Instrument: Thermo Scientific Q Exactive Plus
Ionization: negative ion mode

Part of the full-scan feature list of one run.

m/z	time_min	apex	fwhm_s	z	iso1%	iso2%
923.3787	4.44	9.2e5	3	1	42	13
89.0245	4.44	8.7e5	67	-	-	-
389.1218	4.45	3.4e5	4	1	17	-
343.1161	4.45	3.3e5	3	1	12	-
666.2267	4.45	1.8e5	5	1	35	7
227.1041	4.46	2.6e5	4	1	10	-
430.1766	4.46	1.2e5	4	1	21	-
233.1032	4.46	1.1e5	4	-	-	-
189.0770	4.47	2.0e5	4	1	9	-
158.0824	4.48	8.3e5	5	1	7	-
213.0771	4.48	1.1e5	12	-	-	-
172.0981	4.48	1.0e5	5	-	-	-
221.0934	4.49	2.8e5	4	1	11	-
316.1515	4.50	1.9e5	3	1	14	13
359.1394	4.50	1.4e5	3	1	21	-
112.9856	4.51	5.7e5	84	-	-	-
452.1887	4.51	3.7e5	11	1	17	-
183.0301	4.51	3.4e5	4	1	9	-
271.0703	4.51	3.4e5	7	1	12	-
357.0210	4.51	9.0e4	9	1	21	-
439.1360	4.52	3.0e5	3	1	20	-
429.1545	4.52	2.9e5	3	1	22	-
249.0883	4.52	2.9e5	4	1	14	-
116.0506	4.52	2.6e5	3	-	-	-
431.2301	4.52	1.5e5	3	1	25	-
349.0132	4.52	1.3e5	9	1	15	18
204.0804	4.52	1.3e5	4	-	-	-
665.1817	4.52	1.1e5	3	1	41	-
386.1472	4.53	2.3e5	3	1	18	-
323.1351	4.53	1.9e5	3	1	17	7
99.0452	4.53	8.9e4	4	-	-	-
330.1673	4.54	2.6e5	8	1	16	-
204.0304	4.56	4.6e5	3	1	11	-
533.1305	4.57	9.0e4	7	-	-	-
295.1282	4.58	8.9e4	14	-	-	-
293.1510	4.59	1.2e5	4	1	15	-
235.1090	4.59	2.3e5	4	1	14	-
208.0618	4.59	9.0e4	6	-	-	-
358.1623	4.61	1.3e5	4	1	16	-
265.1197	4.61	1.4e5	4	1	13	-
780.4117	4.61	9.9e4	9	1	40	11
618.3359	4.62	1.0e5	9	1	31	-
414.1709	4.62	9.4e4	3	1	20	-
389.0731	4.63	1.4e5	3	1	15	-
265.0933	4.63	1.3e5	3	1	9	-
640.2575	4.63	1.1e5	4	1	25	-
234.0809	4.64	1.8e5	4	1	11	-
221.0683	4.64	2.3e5	4	1	11	-
261.0884	4.64	1.3e5	4	1	16	-
279.0990	4.67	1.3e5	3	1	15	-
216.1244	4.68	3.4e5	4	1	10	-
553.2622	4.68	2.0e5	7	1	29	7
253.0834	4.68	1.7e5	3	1	13	-
291.0989	4.69	2.0e5	3	1	15	-
324.0234	4.69	1.2e5	3	-	-	-
186.0233	4.73	1.4e5	4	-	-	-
439.1726	4.74	1.2e5	4	1	26	-
190.0546	4.74	6.9e5	4	1	7	4
293.1147	4.74	4.4e5	4	1	15	-
222.0774	4.76	2.6e5	4	1	11	-
247.1090	4.77	4.5e5	4	1	12	-
373.1730	4.77	3.3e5	4	1	17	-
390.1311	4.77	1.1e5	4	1	17	-
436.1688	4.77	1.1e5	4	1	16	-
342.1673	4.78	1.5e5	3	1	16	-
724.3262	4.78	1.2e5	4	1	45	-
450.1455	4.80	4.5e5	4	1	23	5
297.0665	4.80	3.2e5	4	1	12	4
513.1413	4.80	2.0e5	4	1	23	-
365.1357	4.80	1.2e5	4	1	22	-
94.0299	4.85	5.1e5	5	1	4	-
282.0734	4.85	1.5e5	3	1	11	-
161.0821	4.85	1.4e5	4	-	-	-
138.0198	4.85	6.3e5	4	1	7	-
232.1193	4.86	8.6e5	3	1	11	-
189.0771	4.86	5.6e5	3	1	8	-
261.0078	4.86	9.6e4	4	-	-	-
295.1149	4.87	2.2e5	3	1	11	-
188.0356	4.88	3.8e5	4	1	12	-
176.0355	4.88	2.6e5	4	1	8	-
261.1277	4.88	1.2e5	4	1	11	-
144.0456	4.88	1.1e5	4	-	-	-
478.2046	4.89	9.0e5	3	1	23	4
137.0609	4.90	8.7e5	4	1	8	-
476.2616	4.90	5.0e5	8	1	24	4
165.1035	4.90	3.6e5	3	1	10	-
454.2047	4.90	2.4e5	13	-	-	-
227.0565	4.91	2.5e5	4	1	11	-
245.1509	4.91	1.6e5	4	1	11	-
109.0295	4.93	1.3e5	6	-	-	-
443.1925	4.94	2.3e5	4	1	24	7
392.2125	4.94	2.1e5	16	-	-	-
241.1085	4.95	5.9e5	4	1	12	-
325.0074	4.95	5.2e5	3	1	10	8
304.1041	4.95	1.6e5	4	1	17	-
538.2411	4.96	2.3e5	12	-	-	-
358.1623	4.96	1.6e5	3	1	13	-
303.0625	4.97	3.8e5	3	1	15	-
322.1046	4.98	1.3e5	3	1	12	-
276.0992	4.98	9.2e4	3	-	-	-
442.2309	4.98	3.3e5	3	1	22	-
465.1186	5.01	4.3e5	3	1	20	3
562.2731	5.01	7.8e5	4	1	26	5
293.1510	5.02	2.0e5	4	1	19	-
348.0584	5.03	1.5e5	3	1	13	-
484.2054	5.03	9.9e4	5	1	23	-
216.1243	5.04	1.8e5	4	1	10	-
450.2095	5.05	3.2e5	3	1	17	-
416.2041	5.05	9.0e4	3	-	-	-
175.0613	5.06	5.2e5	4	1	7	-
239.1040	5.08	5.2e5	3	1	13	-
403.1726	5.08	2.7e5	9	1	19	-
476.2253	5.08	1.9e5	20	1	22	-
101.0608	5.08	1.8e5	5	-	-	-
567.2774	5.08	1.6e5	31	1	28	8
138.0561	5.09	4.0e5	4	1	8	-
223.1091	5.09	2.0e5	27	-	-	-
182.0461	5.09	1.0e5	5	-	-	-
524.1824	5.10	9.7e4	4	1	27	-
137.0245	5.12	4.3e5	4	1	7	-
257.1510	5.12	3.6e5	4	1	14	-
320.1465	5.12	2.6e5	3	1	13	5
181.0638	5.12	1.2e5	4	-	-	-
93.0346	5.12	1.1e5	5	-	-	-
263.1404	5.13	3.2e5	4	1	16	-
199.0979	5.14	2.6e5	4	1	9	-
315.1454	5.14	9.8e4	4	-	-	-
153.0195	5.15	3.6e5	4	1	7	-
245.0128	5.15	2.7e5	4	1	9	-
261.1282	5.15	1.6e5	4	-	-	-
232.1193	5.16	1.7e5	3	1	11	-
235.0826	5.16	1.1e5	3	-	-	-
257.1399	5.18	3.1e5	4	1	14	-
305.0703	5.18	3.6e5	21	-	-	-
387.1774	5.18	1.1e5	10	1	19	-
433.1141	5.20	2.5e5	5	1	23	-
359.0775	5.22	4.2e5	4	1	17	-
233.0855	5.22	9.5e4	4	-	-	-
345.2033	5.23	1.8e5	5	1	18	-
309.1193	5.23	1.5e5	3	1	11	-
492.1626	5.24	2.0e5	3	1	21	-
547.1671	5.24	1.2e5	3	1	27	-
618.3356	5.26	1.3e5	12	1	32	-
245.0933	5.26	1.7e5	5	1	15	-
425.1931	5.27	1.0e5	12	1	24	-
316.1515	5.28	2.6e5	3	1	12	-
549.2417	5.28	2.1e5	4	1	23	-
259.0726	5.28	1.9e5	3	1	13	-
350.1570	5.28	9.8e4	3	-	-	-
379.1474	5.28	9.5e4	3	1	11	-
172.0981	5.29	2.8e5	5	1	8	-
343.1988	5.29	1.5e5	4	1	16	-
640.2572	5.29	1.3e5	3	1	26	-
405.0829	5.29	1.2e5	4	1	21	-
285.0440	5.32	1.5e5	3	-	-	-
307.0859	5.32	9.6e4	5	-	-	-
275.0234	5.32	8.9e4	3	-	-	-
267.0988	5.33	9.2e5	3	1	12	2
269.0417	5.33	8.2e5	4	1	11	2
724.3259	5.33	4.3e5	3	1	37	8
478.2044	5.33	3.1e5	3	1	19	-
162.0562	5.33	1.9e5	4	-	-	-
563.2569	5.34	1.5e5	3	1	28	-
260.1043	5.34	1.1e5	4	1	18	-
562.2732	5.35	8.0e5	3	1	25	5
720.3311	5.35	3.6e5	4	1	36	9
286.1775	5.35	1.1e5	5	1	16	-
455.2037	5.36	8.0e5	4	1	24	5
361.0965	5.36	7.1e5	3	1	15	4
518.1994	5.36	9.5e4	3	1	25	-
375.1675	5.36	9.4e4	3	1	24	-
165.0194	5.38	5.5e5	13	-	-	-
213.0771	5.40	3.8e5	3	1	11	-
293.1509	5.40	7.8e5	4	1	15	-
202.0723	5.40	8.9e4	4	-	-	-
327.1200	5.42	6.9e5	3	1	16	2
215.0829	5.42	3.0e5	5	1	11	-
89.0245	5.43	8.1e5	25	-	-	-
324.1092	5.43	3.9e5	3	1	18	-
311.1140	5.43	1.6e5	5	1	17	-
488.2616	5.43	1.5e5	16	1	25	-
253.1085	5.43	1.5e5	3	1	15	-
316.1880	5.43	1.4e5	3	-	-	-
369.1194	5.43	9.0e4	3	-	-	-
137.0609	5.43	1.1e5	4	-	-	-
227.0564	5.43	9.6e4	4	-	-	-
357.2146	5.44	8.8e4	5	1	22	-
165.0195	5.45	9.2e5	4	-	-	-
327.1351	5.45	1.1e5	4	1	19	-
196.0254	5.45	8.8e4	4	-	-	-
261.0884	5.46	4.7e5	4	1	13	-
356.1830	5.46	1.9e5	12	-	-	-
811.4798	5.46	1.1e5	7	1	48	12
473.2119	5.46	8.7e4	10	1	27	-
112.9856	5.47	6.8e5	50	-	-	-
595.1671	5.47	1.9e5	4	1	30	-
151.0401	5.48	3.7e5	5	1	9	-
241.1196	5.48	2.9e5	4	1	11	-
215.1402	5.48	1.3e5	4	-	-	-
407.2301	5.49	1.9e5	9	1	11	-
287.1978	5.49	9.7e4	3	-	-	-
252.0880	5.50	1.7e5	4	1	11	-
274.1663	5.50	1.6e5	4	1	15	-
468.2201	5.51	7.1e5	9	1	21	-
173.0933	5.51	1.3e5	4	-	-	-
630.2564	5.52	3.5e5	3	1	29	8
131.0714	5.52	1.8e5	7	1	8	-
387.1664	5.53	1.1e5	3	1	20	-
344.1829	5.53	1.7e5	3	1	18	-
332.1256	5.53	1.6e5	3	1	15	-
224.0567	5.53	1.4e5	3	1	17	-
343.1989	5.54	1.8e5	7	1	18	-
315.0549	5.54	1.2e5	4	1	16	-
263.1404	5.55	2.5e5	4	1	14	-
259.0727	5.55	2.3e5	3	1	12	-
320.1618	5.55	1.3e5	4	1	20	-
159.0664	5.58	4.9e5	7	1	7	-
358.1621	5.58	1.5e5	3	1	20	-
619.2834	5.58	1.5e5	11	1	30	-
331.1310	5.59	4.9e5	4	1	14	-
261.1247	5.60	9.2e5	31	-	-	-
316.1879	5.60	2.8e5	3	1	13	-
330.2037	5.60	1.4e5	9	1	18	-
267.1292	5.60	2.3e5	3	-	-	-
286.1776	5.60	1.3e5	4	1	14	-
358.1987	5.62	1.3e5	6	1	16	-
236.0931	5.63	2.9e5	3	1	16	-
94.0298	5.64	2.3e5	3	-	-	-
351.1565	5.64	1.8e5	3	1	19	-
203.0928	5.64	1.3e5	3	-	-	-
202.1087	5.64	1.2e5	4	1	13	-
111.0816	5.64	1.2e5	4	-	-	-
291.0965	5.64	1.1e5	3	1	13	-
460.2303	5.64	7.3e5	3	1	22	4
179.1192	5.64	2.6e5	3	1	11	-
326.0996	5.64	1.9e5	3	1	15	-
112.9856	5.65	6.5e5	4	-	-	-
391.2089	5.65	1.6e5	3	1	14	-
359.2190	5.66	3.5e5	4	1	20	-
211.0250	5.66	2.2e5	3	1	10	-
233.0069	5.67	1.7e5	4	1	10	-
262.1280	5.67	1.4e5	29	1	9	-
389.1934	5.67	1.5e5	3	1	18	-
364.1729	5.67	1.3e5	3	-	-	-
391.1375	5.70	1.6e5	3	1	16	-
178.0512	5.70	1.2e5	3	-	-	-
353.1457	5.70	9.7e4	3	1	16	-
161.0821	5.71	6.3e5	3	1	7	-
300.1932	5.71	1.9e5	5	1	15	-
173.0933	5.72	1.1e5	4	-	-	-
295.1124	5.72	9.1e4	3	1	22	-
179.0352	5.73	4.3e5	4	1	10	-
440.1829	5.73	1.7e5	3	1	26	-
201.1135	5.73	1.0e5	4	1	13	-
399.1887	5.74	9.1e4	3	1	16	-
375.2139	5.75	2.6e5	9	1	17	-
275.1439	5.75	1.4e5	3	1	14	-
250.1088	5.76	1.4e5	4	1	12	-
769.2271	5.76	1.2e5	3	1	31	-
248.0965	5.76	1.0e5	3	1	14	-
259.1190	5.78	1.9e5	3	1	13	-
367.1038	5.79	2.1e5	3	1	18	-
112.9857	5.80	6.3e5	8	-	-	-
241.1197	5.80	1.4e5	3	1	13	-
344.1830	5.81	2.6e5	4	1	14	7
264.0916	5.82	1.2e5	3	1	11	-
363.1203	5.84	3.0e5	3	1	17	-
279.1089	5.84	1.5e5	3	1	10	6
359.2192	5.85	1.8e5	7	1	18	-
475.2400	5.85	9.0e4	8	1	22	-
274.1664	5.86	2.3e5	4	1	14	-
227.1292	5.86	1.2e5	4	1	14	-
112.9857	5.88	6.7e5	13	-	-	-
225.0408	5.88	1.2e5	4	1	9	-
137.0245	5.88	5.1e5	4	1	7	-
331.1513	5.88	1.1e5	4	-	-	-
305.1069	5.88	1.1e5	5	1	17	-
172.0981	5.89	9.5e5	4	1	7	-
209.0458	5.89	1.4e5	3	1	9	-
423.1779	5.89	9.3e4	9	1	20	-
504.1782	5.90	4.4e5	3	1	29	5
307.0861	5.90	3.8e5	3	1	12	-
506.2360	5.90	3.5e5	3	1	22	5
137.0609	5.90	1.2e5	3	-	-	-
421.1370	5.92	7.2e5	3	1	20	3
438.1270	5.92	2.8e5	3	1	18	-
375.1315	5.92	1.5e5	3	1	17	-
255.0888	5.92	9.9e4	4	1	15	-
204.0702	5.93	6.8e5	4	1	9	4
163.0437	5.94	1.3e5	5	-	-	-
397.1719	5.95	9.0e4	6	-	-	-
391.2089	5.96	2.0e5	3	1	20	-
302.1514	5.96	1.3e5	3	1	17	-
380.1830	5.96	9.4e4	3	1	19	-
151.0401	5.96	7.8e5	3	1	9	-
364.1729	5.96	2.6e5	4	1	15	-
197.0821	5.96	1.2e5	4	1	11	-
720.3311	5.97	2.2e5	3	1	34	8
197.0457	5.97	1.3e5	3	1	11	-
219.0277	5.97	9.9e4	4	-	-	-
93.0346	5.97	9.7e4	4	-	-	-
431.1924	5.98	5.0e5	3	1	23	-
448.1828	5.98	2.3e5	4	1	23	-
220.0617	5.98	2.0e5	3	1	10	-
232.0595	5.98	2.0e5	6	2	21	-
333.1347	5.98	1.3e5	3	1	22	-
348.1667	5.99	9.1e5	3	1	15	8
331.1766	5.99	3.0e5	3	1	19	-
328.1880	5.99	1.9e5	4	1	15	-
468.0908	5.99	1.2e5	4	1	25	-
370.1873	5.99	1.1e5	3	1	18	-
241.1085	5.99	1.1e5	4	-	-	-
353.1585	5.99	9.5e4	3	-	-	-
229.0984	6.00	6.1e5	4	1	14	-
448.2302	6.00	5.4e5	4	1	21	4
327.1354	6.00	1.7e5	3	1	18	-
855.9220	6.00	1.4e5	2	2	89	-
427.1911	6.01	7.0e5	3	1	22	3
361.1983	6.01	1.3e5	3	1	16	-
175.0977	6.01	1.2e5	3	-	-	-
243.0811	6.02	3.5e5	3	1	11	-
315.1929	6.03	1.4e5	7	1	19	-
389.1932	6.04	6.8e5	3	1	19	3
222.0775	6.05	9.4e4	5	1	16	-
287.1040	6.05	1.9e5	3	1	18	-
359.2191	6.06	2.0e5	4	1	17	-
299.1251	6.06	1.7e5	3	1	12	-
215.0928	6.07	9.2e4	9	1	12	-
371.2303	6.08	9.6e4	3	1	16	-
483.1890	6.09	1.6e5	4	1	25	-
405.2069	6.10	1.0e5	3	1	19	-
241.1197	6.10	2.4e5	3	1	12	-
486.2574	6.10	1.2e5	4	1	28	-
280.1193	6.11	3.1e5	3	1	14	-
281.1397	6.11	2.3e5	3	1	15	-
343.1149	6.11	1.4e5	3	1	23	-
85.0659	6.13	1.7e5	6	-	-	-
301.1770	6.13	9.1e5	3	1	15	-
287.0676	6.13	2.8e5	3	1	15	-
607.2839	6.13	1.5e5	3	1	32	-
269.1034	6.13	1.1e5	3	1	13	-
112.9857	6.15	6.7e5	7	-	-	-
217.1083	6.15	2.7e5	3	1	11	-
163.0403	6.15	1.6e5	19	1	12	-
203.0928	6.16	1.5e5	3	1	11	-
209.0822	6.16	1.1e5	3	1	13	-
473.2245	6.17	1.2e5	3	1	23	-
519.2664	6.17	1.1e5	8	1	23	-
257.0685	6.17	8.8e4	3	-	-	-
401.2560	6.18	9.2e4	3	1	29	-
158.0824	6.19	1.3e5	5	1	8	-
682.3044	6.19	1.2e5	3	1	30	-
277.1560	6.19	3.9e5	3	1	17	-
458.0033	6.20	1.5e5	4	1	17	100
89.0245	6.22	7.6e5	5	-	-	-
299.1502	6.22	4.9e5	3	1	16	-
227.1292	6.22	4.4e5	4	1	13	-
221.0457	6.22	4.2e5	3	1	11	-
658.7926	6.22	3.7e5	3	2	66	-
362.1459	6.22	3.5e5	4	1	15	8
305.1067	6.22	2.3e5	4	1	15	-
239.0928	6.22	1.4e5	4	1	11	-
273.0884	6.22	1.2e5	3	-	-	-
346.1411	6.22	9.8e4	9	1	21	11
315.1929	6.23	1.4e5	3	1	15	-
199.0590	6.24	2.0e5	5	1	9	-
356.1103	6.24	1.9e5	3	1	15	-
386.1936	6.24	1.4e5	4	1	21	-
131.0665	6.24	9.4e4	4	-	-	-
216.0491	6.24	9.2e4	4	-	-	-
297.0983	6.24	9.2e4	4	1	12	-
357.2147	6.25	1.4e5	3	1	19	-
363.1091	6.25	1.2e5	3	1	18	-
181.0509	6.25	1.9e5	4	1	11	-
172.0981	6.26	5.8e5	4	1	8	-
206.0825	6.26	1.0e5	4	1	12	-
352.1041	6.27	1.9e5	3	1	17	-
369.0942	6.27	1.3e5	3	1	17	-
306.0987	6.27	1.2e5	3	1	21	-
203.1292	6.27	1.1e5	3	1	9	-
213.0771	6.27	9.0e4	4	-	-	-
112.9857	6.29	6.7e5	12	-	-	-
239.1292	6.29	1.3e5	3	1	13	-
290.1249	6.29	1.1e5	21	1	15	-
230.1036	6.29	9.7e4	4	1	10	-
441.1982	6.29	9.2e4	7	1	24	-
299.1252	6.31	1.1e5	4	-	-	-
377.1357	6.32	5.9e5	3	1	18	3
321.1459	6.32	2.7e5	4	1	17	-
201.1135	6.32	1.4e5	6	1	10	-
448.2304	6.33	4.9e5	3	1	27	5
652.7926	6.33	1.3e5	3	2	69	-
453.1882	6.33	1.3e5	4	1	26	-
563.1410	6.33	9.9e4	4	1	28	-
89.0245	6.35	7.1e5	7	-	-	-
323.1350	6.35	2.3e5	3	1	14	-
294.1350	6.35	1.5e5	3	1	17	-
363.0951	6.35	6.5e5	3	1	14	2
300.0993	6.35	6.4e5	3	1	15	3
283.0827	6.36	9.6e4	3	1	14	-
